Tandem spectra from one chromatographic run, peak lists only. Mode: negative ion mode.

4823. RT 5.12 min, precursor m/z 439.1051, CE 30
55.7022 = 100
254.6893 = 100
310.0738 = 96
63.3329 = 82
59.8519 = 81

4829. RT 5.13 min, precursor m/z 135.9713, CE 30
135.9714 = 100
98.1183 = 13
44.0479 = 12
93.0548 = 11

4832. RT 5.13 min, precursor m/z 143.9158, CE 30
99.9260 = 100
143.9164 = 31
100.9339 = 13
98.9388 = 8

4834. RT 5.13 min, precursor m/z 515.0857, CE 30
347.0120 = 100
461.0988 = 16
348.0121 = 13
156.9084 = 13
394.3554 = 11

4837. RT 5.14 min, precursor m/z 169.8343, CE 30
125.0245 = 100
134.8660 = 86
169.8337 = 37
132.8680 = 30
156.8539 = 17
44.0668 = 13

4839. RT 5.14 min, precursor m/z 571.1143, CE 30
411.0671 = 100
371.0537 = 75
139.0412 = 54
113.0717 = 50

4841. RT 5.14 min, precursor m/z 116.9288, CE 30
116.9288 = 100
99.9260 = 2
73.0299 = 1

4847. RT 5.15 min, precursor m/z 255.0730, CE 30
117.1580 = 100
181.8385 = 90

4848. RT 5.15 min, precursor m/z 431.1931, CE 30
431.1923 = 100
116.9294 = 32
178.9115 = 26
413.1813 = 21
177.9040 = 20
91.1065 = 15

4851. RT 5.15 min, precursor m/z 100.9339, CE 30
100.9339 = 100
73.0298 = 6
59.0140 = 2
57.0348 = 1

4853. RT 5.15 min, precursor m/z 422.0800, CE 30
61.9887 = 100
148.8984 = 31
72.0727 = 30
53.9898 = 26

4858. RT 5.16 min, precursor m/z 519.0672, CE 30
268.4975 = 100
219.1273 = 96
192.4223 = 91
115.3902 = 90
160.5825 = 87
132.3725 = 85
476.7582 = 85
195.1010 = 81
193.3856 = 78

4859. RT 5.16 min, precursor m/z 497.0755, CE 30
274.8822 = 100
152.1837 = 82
344.3857 = 81
392.0858 = 80
105.8472 = 78
461.1042 = 78
421.4997 = 73
88.9954 = 72

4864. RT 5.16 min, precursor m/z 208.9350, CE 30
47.2840 = 100
142.1746 = 96
167.2023 = 95
69.9794 = 88
202.7382 = 83
50.3509 = 80

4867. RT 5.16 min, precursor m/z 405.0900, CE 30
226.9875 = 100
269.0339 = 76
302.8946 = 30
168.0152 = 27
65.9902 = 24
93.8807 = 24

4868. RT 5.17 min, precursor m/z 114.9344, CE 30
114.9345 = 100
71.0138 = 8

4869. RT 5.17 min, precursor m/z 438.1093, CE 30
180.0041 = 100
269.5607 = 93
268.8384 = 90
226.6278 = 88
117.6658 = 86
63.2991 = 83

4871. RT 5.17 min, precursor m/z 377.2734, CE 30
116.9288 = 100
358.8477 = 18
93.2072 = 12
79.4288 = 11
141.9576 = 11

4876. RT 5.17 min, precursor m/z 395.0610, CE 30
116.9289 = 100
226.9887 = 49
269.0350 = 40
349.0107 = 31
117.9293 = 26
61.9886 = 19
298.0360 = 15
271.9563 = 15

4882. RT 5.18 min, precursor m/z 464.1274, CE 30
61.9885 = 100
189.6823 = 16
50.6294 = 16
140.1679 = 14
141.8559 = 13

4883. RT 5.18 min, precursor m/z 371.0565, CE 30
371.0560 = 100
264.4262 = 16
193.5174 = 15
106.7117 = 15
165.2723 = 14
132.0972 = 14
248.4961 = 14
69.1067 = 13
79.4482 = 12

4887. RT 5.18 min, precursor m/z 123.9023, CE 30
123.9025 = 100
94.0305 = 9
68.2710 = 7

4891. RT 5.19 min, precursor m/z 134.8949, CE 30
134.8950 = 100
134.8670 = 9
134.0477 = 3
135.0457 = 1
135.0316 = 1
134.9161 = 1
134.9221 = 1
134.9393 = 1

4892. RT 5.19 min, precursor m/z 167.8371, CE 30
132.8683 = 100
167.8365 = 41
84.8220 = 15
41.8359 = 15
78.4062 = 15

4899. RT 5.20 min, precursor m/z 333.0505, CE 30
154.9482 = 100
317.6352 = 50
92.8375 = 49
87.0147 = 45
174.6897 = 45

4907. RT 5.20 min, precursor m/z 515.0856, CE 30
347.0119 = 100
461.0985 = 24
348.0110 = 12
134.0459 = 9
437.7915 = 8
117.9947 = 7
72.9923 = 6

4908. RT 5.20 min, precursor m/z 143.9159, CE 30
99.9259 = 100
143.9164 = 24
100.9341 = 19

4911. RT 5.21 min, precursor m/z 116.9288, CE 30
116.9289 = 100
99.9260 = 2
73.0297 = 1

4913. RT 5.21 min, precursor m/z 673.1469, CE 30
325.0465 = 100
489.1163 = 80
94.3584 = 68

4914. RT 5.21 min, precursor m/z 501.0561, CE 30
116.9294 = 100
61.9887 = 73
465.0342 = 71
454.0078 = 66
85.1132 = 55

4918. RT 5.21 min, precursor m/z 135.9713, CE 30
135.9713 = 100
49.8986 = 11
110.0967 = 10

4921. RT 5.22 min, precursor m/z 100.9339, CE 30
100.9339 = 100
73.0297 = 5
59.0140 = 2
57.0347 = 1

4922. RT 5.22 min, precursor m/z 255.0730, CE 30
54.8162 = 100
89.3544 = 97
85.8673 = 87

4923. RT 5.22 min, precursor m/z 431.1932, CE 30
431.1934 = 100
178.9107 = 21
162.9162 = 12
116.9282 = 10
87.9685 = 9

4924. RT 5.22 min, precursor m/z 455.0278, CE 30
391.2346 = 100
409.2461 = 80
103.2102 = 32
275.3916 = 30
62.8214 = 28
236.2713 = 28
116.3669 = 28
97.4969 = 28

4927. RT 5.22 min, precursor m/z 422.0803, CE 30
61.9886 = 100
298.9424 = 35
63.8958 = 26
56.8905 = 26

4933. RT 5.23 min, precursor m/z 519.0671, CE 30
101.1143 = 100
254.9743 = 93
102.0961 = 83
235.7487 = 81

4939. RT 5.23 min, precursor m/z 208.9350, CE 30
191.8043 = 100
62.2529 = 98

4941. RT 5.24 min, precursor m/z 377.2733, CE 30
116.9286 = 100
358.8467 = 20
72.7401 = 19
62.2394 = 16
61.3175 = 16
333.5722 = 16
240.1517 = 16
170.2367 = 15
105.5223 = 15
58.6632 = 14
55.1516 = 14

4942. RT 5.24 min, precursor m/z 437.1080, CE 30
269.0350 = 100
186.2213 = 50
200.4658 = 43
57.2146 = 38
63.8572 = 37
130.7961 = 36
148.7609 = 35

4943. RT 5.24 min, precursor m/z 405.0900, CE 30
226.9885 = 100
269.0349 = 79
61.0154 = 32
246.2836 = 31
139.1456 = 31

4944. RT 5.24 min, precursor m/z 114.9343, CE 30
114.9344 = 100
71.0142 = 5

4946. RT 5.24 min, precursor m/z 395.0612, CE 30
116.9290 = 100
269.0348 = 64
226.9878 = 51
349.0128 = 43
371.0599 = 19
369.8608 = 17

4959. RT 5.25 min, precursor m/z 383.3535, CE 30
383.3537 = 100
337.3510 = 32

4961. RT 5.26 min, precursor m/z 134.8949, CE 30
134.8950 = 100
99.9261 = 1

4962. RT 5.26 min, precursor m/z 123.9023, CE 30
123.9023 = 100
117.0830 = 7
94.0313 = 6
87.0516 = 6

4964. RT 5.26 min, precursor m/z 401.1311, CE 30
269.0343 = 100
270.0346 = 9
251.0239 = 8
254.1476 = 5
309.2186 = 5
188.1850 = 4
224.7558 = 4

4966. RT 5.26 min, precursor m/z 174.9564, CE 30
146.9615 = 100
44.9983 = 23
130.0591 = 17
112.0486 = 15
116.9288 = 14
118.9669 = 12
156.9441 = 11
174.9569 = 10
155.9478 = 8
86.0334 = 7
130.0232 = 6
85.0299 = 4
59.0140 = 4
146.0544 = 4
111.0459 = 4
86.0697 = 4
129.0558 = 3
59.9335 = 3

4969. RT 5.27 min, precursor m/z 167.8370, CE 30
132.8682 = 100
167.8370 = 28
52.4728 = 12
40.1327 = 11
42.1716 = 10

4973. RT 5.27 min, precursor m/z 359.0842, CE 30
226.9874 = 100
269.0341 = 78
283.7177 = 9
302.2974 = 9
145.8508 = 9
64.9520 = 8

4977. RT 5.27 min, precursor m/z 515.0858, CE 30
347.0112 = 100
461.0968 = 24
348.0128 = 13
428.1381 = 6

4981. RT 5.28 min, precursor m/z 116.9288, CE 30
116.9289 = 100
99.9261 = 2
73.0298 = 1

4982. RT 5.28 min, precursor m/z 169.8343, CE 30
125.0250 = 100
134.8659 = 85
169.8347 = 36
132.8683 = 27
98.0150 = 11
109.0341 = 10
54.0496 = 10

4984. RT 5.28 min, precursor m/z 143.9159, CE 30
99.9261 = 100
143.9161 = 24
100.9339 = 17
87.8792 = 8

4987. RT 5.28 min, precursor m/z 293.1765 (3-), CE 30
236.1062 = 100
221.1552 = 83
220.1464 = 15
193.1599 = 14
468.8064 = 14
145.3941 = 13
149.8168 = 12
156.9383 = 12
125.8668 = 12
116.9494 = 11
153.0309 = 11

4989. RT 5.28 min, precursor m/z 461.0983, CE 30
461.0985 = 100
329.0025 = 23
116.9288 = 18
347.0094 = 17
443.0800 = 16
199.9630 = 12

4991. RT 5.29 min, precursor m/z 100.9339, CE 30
100.9339 = 100
73.0297 = 4
59.0140 = 1
57.0347 = 1

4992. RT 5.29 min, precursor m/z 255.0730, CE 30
159.7306 = 100
69.7745 = 89
50.4029 = 88
221.9555 = 86
248.4086 = 86
52.0429 = 82
78.1950 = 79

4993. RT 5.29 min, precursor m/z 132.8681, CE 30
132.8682 = 100
115.9210 = 16
100.9338 = 9

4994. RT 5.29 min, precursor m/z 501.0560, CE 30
472.0213 = 100
439.0209 = 76
61.9884 = 74
287.2666 = 50
68.9603 = 49

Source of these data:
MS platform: Thermo Orbitrap Exploris 120
Sample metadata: treatment: psychrophilic isolate inoculated, 6.5 C for 10 days; method: negative ion mode; strain: isolate B61; group: psychrophile; material: sterilized milk culture; chromatography: Reversed phase; ACQUITY UPLC HSS T3 (150 x 2.1mm,1.8um)
Dataset: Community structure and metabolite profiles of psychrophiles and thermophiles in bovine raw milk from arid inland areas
